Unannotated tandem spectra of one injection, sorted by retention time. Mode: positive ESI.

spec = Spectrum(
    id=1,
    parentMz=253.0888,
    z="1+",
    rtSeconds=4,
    data=[(59.061,999),(116.968,480),(195.036,430),(108.927,280),(168.984,219),(132.963,85),(126.937,60),(193.002,30),(150.974,15),(211.031,14)]
)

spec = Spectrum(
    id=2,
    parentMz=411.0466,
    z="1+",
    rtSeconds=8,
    data=[(217.018,999),(59.061,196),(92.019,118),(92.024,69),(80.948,52),(215.242,41),(139.907,39),(89.060,32)]
)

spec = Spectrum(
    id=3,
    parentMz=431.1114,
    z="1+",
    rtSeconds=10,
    data=[(237.082,999),(116.968,757),(195.036,743),(90.977,91),(80.949,80),(172.811,77),(140.086,72)]
)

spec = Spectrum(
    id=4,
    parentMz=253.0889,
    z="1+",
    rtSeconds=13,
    data=[(59.061,999),(195.036,492),(116.968,464),(108.927,270),(168.984,178),(132.963,62),(126.937,54),(150.955,22),(134.978,17),(211.030,14)]
)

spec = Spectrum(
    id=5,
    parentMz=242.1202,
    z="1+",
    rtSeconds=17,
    data=[(242.120,999),(106.065,335),(98.976,155),(116.986,47),(134.996,20)]
)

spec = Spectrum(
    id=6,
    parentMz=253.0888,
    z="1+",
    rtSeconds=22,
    data=[(59.061,999),(116.968,498),(195.036,400),(108.927,318),(168.983,172),(132.963,85),(92.021,48),(126.937,27),(150.955,23),(211.031,14),(201.829,12)]
)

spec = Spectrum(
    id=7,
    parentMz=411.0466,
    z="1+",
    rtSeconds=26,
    data=[(217.018,999),(59.061,216),(92.020,107),(92.025,70),(102.952,35),(54.015,32)]
)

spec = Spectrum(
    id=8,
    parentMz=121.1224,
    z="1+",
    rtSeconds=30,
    data=[(53.003,999),(93.045,969),(60.045,674),(59.050,234),(60.053,222),(61.029,180),(62.930,160),(92.018,115)]
)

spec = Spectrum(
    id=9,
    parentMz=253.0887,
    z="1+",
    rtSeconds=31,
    data=[(59.061,999),(195.036,459),(116.968,422),(108.927,260),(168.984,177),(132.963,85),(126.937,41),(150.955,23),(193.003,21),(92.020,14),(90.916,13),(211.031,12),(89.060,12),(98.984,11),(150.973,11),(117.099,10)]
)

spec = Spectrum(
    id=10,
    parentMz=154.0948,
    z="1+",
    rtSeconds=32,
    data=[(154.096,999),(137.108,86),(116.968,54),(111.092,39),(112.095,38),(92.024,33),(92.019,30),(68.050,26),(67.055,26),(98.984,25),(72.916,24)]
)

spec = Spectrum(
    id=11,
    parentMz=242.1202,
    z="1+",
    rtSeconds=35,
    data=[(242.120,999),(106.065,297),(98.976,113),(214.089,27),(60.994,17)]
)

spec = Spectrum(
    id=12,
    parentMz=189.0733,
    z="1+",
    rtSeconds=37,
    data=[(149.023,999),(189.073,427),(167.023,129),(90.018,74),(106.065,47),(119.027,46),(93.058,40),(88.022,39),(120.004,29)]
)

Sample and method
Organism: Homo sapiens
Acquired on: Q-Exactive MS
Study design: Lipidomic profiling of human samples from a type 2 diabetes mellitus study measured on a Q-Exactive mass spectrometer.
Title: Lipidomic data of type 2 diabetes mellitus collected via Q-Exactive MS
